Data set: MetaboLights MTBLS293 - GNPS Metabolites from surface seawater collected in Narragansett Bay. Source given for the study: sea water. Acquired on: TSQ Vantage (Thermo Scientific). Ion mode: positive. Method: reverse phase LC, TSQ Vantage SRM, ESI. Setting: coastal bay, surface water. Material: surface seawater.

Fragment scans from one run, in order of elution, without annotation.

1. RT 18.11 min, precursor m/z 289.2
271.2: 100
247.9: 46
211.2: 19
231.1: 19
289.1: 15
145.1: 9
156.9: 9
214.9: 7
202.3: 7
271.8: 6

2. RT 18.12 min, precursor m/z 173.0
130.0: 100
131.9: 82
173.1: 63
116.0: 44
131.0: 15
155.1: 7
117.1: 6
59.8: 4
89.0: 3
149.9: 3

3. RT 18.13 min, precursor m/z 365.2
347.1: 100
329.1: 42
311.3: 15
323.7: 13
219.2: 9
285.2: 6
216.9: 5
203.3: 4
199.1: 4
365.2: 4

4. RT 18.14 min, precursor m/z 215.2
197.0: 100
173.9: 52
215.1: 42
187.1: 22
194.2: 22
169.0: 17
173.2: 16
183.0: 14
197.8: 14
171.0: 13

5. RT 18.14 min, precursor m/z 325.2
269.2: 100
268.1: 28
307.1: 17
325.2: 10
289.1: 4
212.0: 3
280.0: 3
213.1: 2
282.4: 2

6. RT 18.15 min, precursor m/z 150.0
129.4: 100
138.3: 33
150.0: 29
105.8: 22
108.9: 8
108.1: 2
107.0: 2
122.1: 2

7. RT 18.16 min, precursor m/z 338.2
293.2: 100
320.3: 59
338.4: 49
321.3: 20
302.4: 14
259.0: 13
328.4: 7
178.3: 6
281.1: 6
307.1: 6

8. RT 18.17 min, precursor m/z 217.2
199.0: 100
217.1: 74
175.9: 72
172.3: 36
171.0: 31
205.2: 30
175.1: 29
72.9: 24
196.5: 23
196.0: 20

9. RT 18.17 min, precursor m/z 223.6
203.0: 100
211.8: 31
177.1: 29
182.9: 23
205.1: 16
165.1: 14
181.1: 12
223.6: 9
181.8: 6
120.9: 5

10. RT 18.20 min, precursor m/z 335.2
317.2: 100
299.3: 29
271.3: 13
335.3: 13
187.1: 12
222.9: 10
290.0: 10
223.4: 10
307.2: 9
281.3: 8

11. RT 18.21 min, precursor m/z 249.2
231.1: 100
175.0: 94
192.9: 55
203.1: 29
207.1: 16
137.0: 15
249.0: 13
213.1: 12
208.1: 11
232.0: 8

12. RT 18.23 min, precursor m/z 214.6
173.0: 100
158.0: 83
193.7: 78
214.3: 69
197.1: 59
88.0: 56
174.0: 51
196.2: 37
171.1: 35
94.9: 31
